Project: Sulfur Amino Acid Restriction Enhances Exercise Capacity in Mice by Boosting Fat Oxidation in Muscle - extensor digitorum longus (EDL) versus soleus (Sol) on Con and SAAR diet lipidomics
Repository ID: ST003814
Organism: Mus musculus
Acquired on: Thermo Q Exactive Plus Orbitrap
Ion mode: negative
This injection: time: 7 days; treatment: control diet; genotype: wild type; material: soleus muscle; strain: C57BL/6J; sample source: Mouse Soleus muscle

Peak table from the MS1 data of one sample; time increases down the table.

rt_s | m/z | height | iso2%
542 | 239.060 | 5.8e5 | -
542 | 224.028 | 3.0e5 | -
542 | 571.112 | 2.9e5 | 65
542 | 671.417 | 2.6e5 | -
542 | 313.079 | 2.4e5 | -
542 | 313.182 | 2.1e5 | -
542 | 297.048 | 1.7e5 | -
544 | 315.197 | 8.3e5 | -
544 | 685.396 | 6.5e5 | 11
544 | 367.322 | 5.7e5 | -
544 | 347.154 | 2.3e5 | -
544 | 721.373 | 1.6e5 | 46
544 | 295.171 | 1.6e5 | -
544 | 748.392 | 1.6e5 | -
544 | 598.131 | 1.5e5 | 27
545 | 666.399 | 2.6e5 | -
545 | 485.312 | 2.2e5 | -
545 | 580.327 | 9.6e4 | -
547 | 239.202 | 5.4e5 | -
547 | 351.291 | 4.0e5 | -
547 | 397.333 | 1.6e5 | -
547 | 544.302 | 1.5e5 | -
547 | 449.364 | 1.3e5 | -
548 | 652.384 | 3.5e5 | -
548 | 321.207 | 2.2e5 | -
549 | 225.186 | 7.3e5 | -
549 | 327.254 | 3.9e5 | -
549 | 449.327 | 1.0e5 | -
551 | 317.212 | 7.7e5 | -
551 | 437.364 | 2.9e5 | -
551 | 746.384 | 2.5e5 | -
551 | 465.395 | 1.4e5 | -
552 | 558.334 | 6.2e5 | 30
552 | 339.291 | 3.6e5 | -
552 | 692.415 | 2.7e5 | -
552 | 568.363 | 2.6e5 | -
552 | 469.390 | 2.2e5 | -
552 | 585.352 | 2.1e5 | -
552 | 455.375 | 1.8e5 | -
552 | 596.357 | 1.7e5 | -
552 | 640.337 | 1.4e5 | -
552 | 425.218 | 1.2e5 | -
552 | 848.444 | 1.1e5 | -
552 | 828.388 | 1.0e5 | -
554 | 564.331 | 4.0e5 | -
554 | 383.353 | 3.4e5 | -
554 | 341.270 | 3.2e5 | -
554 | 249.186 | 2.1e5 | -
554 | 453.395 | 2.0e5 | -
554 | 495.406 | 1.9e5 | -
554 | 326.270 | 1.7e5 | -
555 | 483.406 | 1.5e5 | 45
556 | 283.228 | 5.1e5 | -
556 | 820.551 | 1.4e5 | -
556 | 463.379 | 1.0e5 | -
558 | 325.275 | 6.3e5 | -
558 | 379.322 | 5.2e5 | -
558 | 413.291 | 3.9e5 | -
558 | 413.210 | 3.5e5 | 38
558 | 731.608 | 2.2e5 | 40
558 | 758.627 | 2.2e5 | -
558 | 461.291 | 1.7e5 | -
558 | 755.652 | 1.5e5 | -
558 | 624.389 | 1.3e5 | -
558 | 458.028 | 1.1e5 | -
558 | 484.306 | 1.0e5 | -
559 | 379.189 | 4.7e5 | -
559 | 309.186 | 4.3e5 | -
559 | 437.291 | 2.7e5 | -
559 | 358.296 | 1.8e5 | -
559 | 437.269 | 1.4e5 | -
561 | 365.306 | 9.5e4 | -
562 | 775.621 | 8.9e5 | 17
562 | 778.596 | 8.0e5 | 14
562 | 751.577 | 7.5e5 | 37
562 | 417.314 | 2.5e5 | 31
562 | 463.341 | 1.8e5 | -
562 | 562.313 | 1.6e5 | -
562 | 219.175 | 1.5e5 | -
562 | 875.583 | 1.3e5 | -
562 | 975.547 | 9.6e4 | -
564 | 253.217 | 4.0e5 | -
564 | 461.312 | 2.7e5 | -
564 | 608.394 | 2.2e5 | -
564 | 427.355 | 1.1e5 | -
565 | 275.202 | 7.0e5 | -
565 | 379.247 | 1.5e5 | -
565 | 807.452 | 1.1e5 | -
566 | 395.244 | 3.4e5 | -
566 | 737.404 | 2.1e5 | -
566 | 449.255 | 2.1e5 | -
566 | 263.202 | 1.6e5 | -
566 | 433.317 | 1.4e5 | -
566 | 701.427 | 1.2e5 | -
568 | 449.192 | 1.4e5 | -
568 | 616.363 | 1.1e5 | -
569 | 367.189 | 9.1e5 | -
569 | 606.341 | 2.4e5 | -
569 | 425.327 | 1.8e5 | -
569 | 446.028 | 1.7e5 | -
569 | 448.024 | 1.6e5 | -
569 | 203.144 | 9.6e4 | -
571 | 691.398 | 8.8e5 | 38
571 | 237.165 | 7.0e5 | -
571 | 273.186 | 5.4e5 | -
571 | 695.312 | 5.4e5 | -
571 | 251.202 | 4.5e5 | -
571 | 239.181 | 4.0e5 | -
571 | 220.147 | 3.2e5 | -
571 | 397.369 | 3.2e5 | -
571 | 928.555 | 2.6e5 | -
571 | 764.423 | 2.3e5 | -
571 | 514.374 | 2.1e5 | -
571 | 253.160 | 2.0e5 | -
571 | 592.362 | 1.5e5 | -
571 | 361.275 | 1.4e5 | -
571 | 535.437 | 1.4e5 | -
571 | 608.357 | 1.4e5 | -
571 | 689.380 | 1.3e5 | -
571 | 585.395 | 1.3e5 | -
571 | 439.163 | 1.2e5 | -
571 | 698.286 | 1.1e5 | -
571 | 583.458 | 1.1e5 | -
571 | 738.407 | 1.1e5 | -
571 | 458.048 | 1.0e5 | -
571 | 487.356 | 9.5e4 | -
572 | 607.377 | 8.3e5 | -
572 | 718.417 | 7.3e5 | -
572 | 955.629 | 5.7e5 | -
572 | 935.499 | 5.4e5 | 13
572 | 929.564 | 3.1e5 | -
572 | 522.051 | 3.0e5 | -
572 | 399.127 | 2.7e5 | -
572 | 479.283 | 2.6e5 | -
572 | 369.301 | 2.4e5 | -
572 | 850.458 | 2.4e5 | -
572 | 243.124 | 1.9e5 | -
572 | 630.377 | 1.8e5 | -
572 | 542.406 | 1.8e5 | -
572 | 675.389 | 1.7e5 | -
572 | 313.274 | 1.7e5 | -
572 | 239.144 | 1.7e5 | -
572 | 718.325 | 1.7e5 | -
572 | 597.452 | 1.7e5 | -
572 | 383.353 | 1.6e5 | -
572 | 411.215 | 1.6e5 | -
572 | 373.275 | 1.6e5 | -
572 | 705.496 | 1.4e5 | -
572 | 571.328 | 1.4e5 | -
572 | 428.072 | 1.4e5 | -
572 | 359.222 | 1.3e5 | -
572 | 469.332 | 1.3e5 | -
572 | 484.088 | 1.3e5 | -
572 | 393.337 | 1.2e5 | -
572 | 565.447 | 1.2e5 | -
572 | 257.139 | 9.8e4 | -
573 | 293.176 | 8.3e5 | -
573 | 703.395 | 7.7e5 | -
573 | 437.236 | 7.6e5 | -
573 | 528.182 | 7.5e5 | -
573 | 999.812 | 6.3e5 | -
573 | 393.204 | 5.7e5 | -
573 | 988.507 | 5.5e5 | 60
573 | 484.124 | 4.0e5 | -
573 | 473.165 | 3.6e5 | -
573 | 435.177 | 3.5e5 | -
573 | 439.196 | 3.4e5 | -
573 | 847.484 | 2.9e5 | -
573 | 937.565 | 2.7e5 | -
573 | 637.367 | 2.7e5 | -
573 | 679.351 | 2.1e5 | -
573 | 433.331 | 2.0e5 | -
573 | 339.254 | 2.0e5 | -
573 | 956.540 | 2.0e5 | -
573 | 349.274 | 1.7e5 | -
573 | 298.708 | 1.7e5 | -
573 | 736.275 | 1.7e5 | -
573 | 732.445 | 1.7e5 | -
573 | 979.844 | 1.7e5 | -
573 | 476.082 | 1.6e5 | -
573 | 475.081 | 1.5e5 | -
573 | 823.440 | 1.5e5 | -
573 | 245.103 | 1.4e5 | -
573 | 528.217 | 1.3e5 | -
575 | 727.515 | 8.6e5 | -
575 | 464.036 | 6.2e5 | -
575 | 463.208 | 5.7e5 | -
575 | 611.411 | 5.1e5 | -
575 | 520.054 | 5.0e5 | -
575 | 624.500 | 4.5e5 | -
575 | 490.302 | 4.3e5 | -
575 | 422.230 | 3.7e5 | -
575 | 629.478 | 3.2e5 | -
575 | 779.622 | 3.2e5 | -
575 | 486.120 | 2.8e5 | -
575 | 641.406 | 2.4e5 | -
575 | 477.082 | 2.3e5 | -
575 | 341.197 | 2.2e5 | -
575 | 377.214 | 1.9e5 | -
575 | 481.243 | 1.9e5 | -
575 | 431.329 | 1.9e5 | -
575 | 384.311 | 1.8e5 | -
575 | 641.318 | 1.7e5 | -
575 | 326.278 | 1.6e5 | -
575 | 266.151 | 1.5e5 | -
575 | 347.259 | 1.4e5 | -
575 | 284.177 | 1.4e5 | -
575 | 609.473 | 1.4e5 | -
575 | 299.699 | 1.3e5 | -
575 | 472.043 | 1.3e5 | -
576 | 425.363 | 9.9e5 | -
576 | 886.508 | 2.1e5 | -
576 | 515.387 | 2.1e5 | -
576 | 785.398 | 1.8e5 | -
576 | 474.082 | 1.7e5 | -
576 | 545.210 | 1.6e5 | -
576 | 826.487 | 1.3e5 | -
576 | 612.449 | 1.2e5 | -
576 | 787.464 | 1.2e5 | -
578 | 317.212 | 9.6e5 | -
578 | 463.283 | 5.9e5 | 32
578 | 539.431 | 4.3e5 | -
578 | 681.401 | 2.0e5 | -
578 | 977.562 | 1.5e5 | -
578 | 988.576 | 1.2e5 | -
578 | 407.189 | 1.1e5 | -
578 | 359.259 | 1.0e5 | -
579 | 353.306 | 3.6e5 | -
579 | 957.596 | 2.1e5 | -
579 | 572.417 | 1.5e5 | -
579 | 553.447 | 1.3e5 | -
579 | 231.087 | 1.0e5 | -
579 | 387.290 | 1.0e5 | -
579 | 471.348 | 9.4e4 | -
580 | 239.202 | 6.3e5 | -
580 | 509.421 | 6.0e5 | -
580 | 647.408 | 3.6e5 | -
580 | 738.291 | 3.5e5 | 64
580 | 299.372 | 2.9e5 | -
580 | 717.410 | 2.8e5 | -
580 | 236.105 | 2.3e5 | -
580 | 596.393 | 2.1e5 | -
580 | 383.316 | 1.7e5 | -
580 | 327.290 | 1.7e5 | -
580 | 638.515 | 1.6e5 | -
580 | 625.427 | 1.4e5 | -
580 | 500.136 | 1.2e5 | -
580 | 355.322 | 1.2e5 | -
580 | 395.316 | 1.1e5 | -
580 | 273.134 | 1.0e5 | -
580 | 375.234 | 1.0e5 | -
582 | 398.195 | 8.6e5 | -
582 | 542.197 | 7.1e5 | -
582 | 741.531 | 6.2e5 | -
582 | 985.629 | 5.0e5 | 23
582 | 481.426 | 4.8e5 | -
582 | 449.192 | 3.7e5 | -
582 | 971.613 | 3.0e5 | -
582 | 453.212 | 3.0e5 | -
582 | 487.181 | 2.6e5 | -
582 | 493.298 | 2.6e5 | -
582 | 465.394 | 2.5e5 | -
582 | 793.635 | 2.3e5 | -
582 | 544.421 | 1.7e5 | -
582 | 498.140 | 1.6e5 | -
582 | 765.640 | 1.6e5 | -
582 | 457.317 | 1.5e5 | -
582 | 525.416 | 1.5e5 | -
582 | 769.453 | 1.5e5 | -
582 | 689.406 | 1.4e5 | -
582 | 215.092 | 1.4e5 | -
582 | 664.965 | 1.3e5 | -
582 | 495.258 | 1.3e5 | -
582 | 748.584 | 1.2e5 | -
582 | 425.231 | 1.2e5 | -
582 | 327.181 | 1.1e5 | -
582 | 298.193 | 1.1e5 | -
582 | 340.294 | 1.1e5 | -
583 | 451.252 | 7.1e5 | -
583 | 752.307 | 6.9e5 | 63
583 | 731.426 | 4.8e5 | -
583 | 465.304 | 4.8e5 | -
583 | 478.052 | 4.5e5 | -
583 | 979.613 | 3.2e5 | -
583 | 391.230 | 3.0e5 | -
583 | 469.353 | 2.2e5 | -
583 | 427.306 | 1.9e5 | -
583 | 478.227 | 1.7e5 | -
583 | 219.892 | 1.6e5 | -
583 | 719.512 | 1.6e5 | -
583 | 491.097 | 1.5e5 | -
583 | 411.194 | 1.5e5 | -
583 | 413.142 | 1.4e5 | -
583 | 707.382 | 1.3e5 | -
583 | 497.421 | 1.1e5 | -
583 | 831.488 | 1.1e5 | -
583 | 373.239 | 1.0e5 | -
583 | 472.063 | 1.0e5 | -
583 | 469.390 | 1.0e5 | -
585 | 643.494 | 7.7e5 | -
585 | 923.378 | 6.0e5 | 63
585 | 611.468 | 4.2e5 | -
585 | 633.450 | 2.6e5 | -
585 | 351.290 | 1.7e5 | -
585 | 852.503 | 1.6e5 | -
585 | 655.333 | 1.2e5 | -
585 | 813.430 | 1.2e5 | -
585 | 315.076 | 1.1e5 | -
585 | 363.290 | 1.0e5 | -
586 | 541.426 | 6.8e5 | -
586 | 563.409 | 4.6e5 | -
586 | 223.028 | 4.2e5 | -
586 | 227.091 | 3.3e5 | -
586 | 379.247 | 2.6e5 | -
586 | 389.291 | 2.4e5 | -
586 | 645.130 | 2.3e5 | -
586 | 460.082 | 2.3e5 | -
586 | 672.149 | 1.8e5 | -
586 | 771.468 | 1.6e5 | -
586 | 239.060 | 1.6e5 | -
586 | 418.275 | 1.3e5 | -
586 | 537.452 | 1.1e5 | -
586 | 253.254 | 1.1e5 | -
587 | 313.079 | 7.0e5 | -
587 | 289.217 | 4.2e5 | -
587 | 458.085 | 3.1e5 | -
587 | 213.150 | 2.1e5 | -
587 | 397.332 | 1.8e5 | -
587 | 647.128 | 1.8e5 | -
587 | 646.132 | 1.6e5 | -
587 | 559.226 | 1.5e5 | -
587 | 314.078 | 1.3e5 | -
587 | 870.513 | 1.3e5 | -
587 | 466.330 | 1.2e5 | -
587 | 477.394 | 9.9e4 | -
589 | 313.046 | 5.2e5 | -
589 | 301.056 | 2.2e5 | -
589 | 523.436 | 1.6e5 | -
589 | 927.813 | 1.4e5 | -
589 | 355.285 | 1.3e5 | -
589 | 645.411 | 1.2e5 | -
589 | 391.208 | 1.1e5 | -
589 | 737.641 | 1.0e5 | -
590 | 685.396 | 2.2e5 | -
590 | 553.227 | 1.5e5 | -
590 | 868.498 | 1.2e5 | -
590 | 581.104 | 1.0e5 | -
590 | 241.108 | 9.9e4 | -
592 | 757.610 | 4.1e5 | -
592 | 415.307 | 2.9e5 | -
592 | 337.237 | 1.2e5 | -
592 | 488.098 | 1.0e5 | -
593 | 477.224 | 5.0e5 | -
593 | 534.070 | 4.5e5 | 61
593 | 760.585 | 4.4e5 | -
593 | 733.566 | 3.3e5 | -
593 | 591.442 | 3.3e5 | -
593 | 397.226 | 3.0e5 | -
593 | 669.510 | 2.2e5 | -
593 | 719.427 | 1.8e5 | -
593 | 221.889 | 1.5e5 | -
593 | 597.399 | 1.3e5 | -
593 | 973.630 | 1.3e5 | -
593 | 810.492 | 1.1e5 | -
593 | 857.572 | 1.0e5 | -
594 | 615.442 | 9.1e5 | 15
594 | 313.401 | 4.0e5 | -
594 | 439.379 | 2.0e5 | -
594 | 359.221 | 1.7e5 | -
594 | 579.441 | 1.1e5 | -
596 | 350.176 | 3.3e5 | -
596 | 848.565 | 1.9e5 | -
596 | 453.358 | 1.1e5 | -
597 | 409.368 | 5.9e5 | -
597 | 676.985 | 9.7e4 | -
599 | 603.442 | 8.2e5 | 12
599 | 993.860 | 6.9e5 | 28
599 | 359.176 | 2.8e5 | 36
599 | 462.059 | 2.7e5 | -
599 | 386.195 | 2.3e5 | -
599 | 464.056 | 1.7e5 | -
599 | 864.560 | 1.6e5 | -
599 | 265.217 | 1.5e5 | -
599 | 491.410 | 1.4e5 | -
599 | 369.204 | 1.2e5 | -
599 | 522.069 | 1.2e5 | -
599 | 601.425 | 1.2e5 | -
599 | 377.306 | 9.7e4 | -
600 | 301.381 | 7.7e5 | -
600 | 725.641 | 7.0e5 | -
600 | 793.628 | 4.6e5 | -
600 | 530.197 | 3.3e5 | -
600 | 811.587 | 3.0e5 | -
600 | 819.649 | 2.3e5 | -
600 | 679.632 | 2.2e5 | -
600 | 840.477 | 2.0e5 | 94
600 | 837.625 | 1.8e5 | -
600 | 786.639 | 1.6e5 | -
600 | 437.192 | 1.2e5 | -
600 | 485.348 | 1.2e5 | -
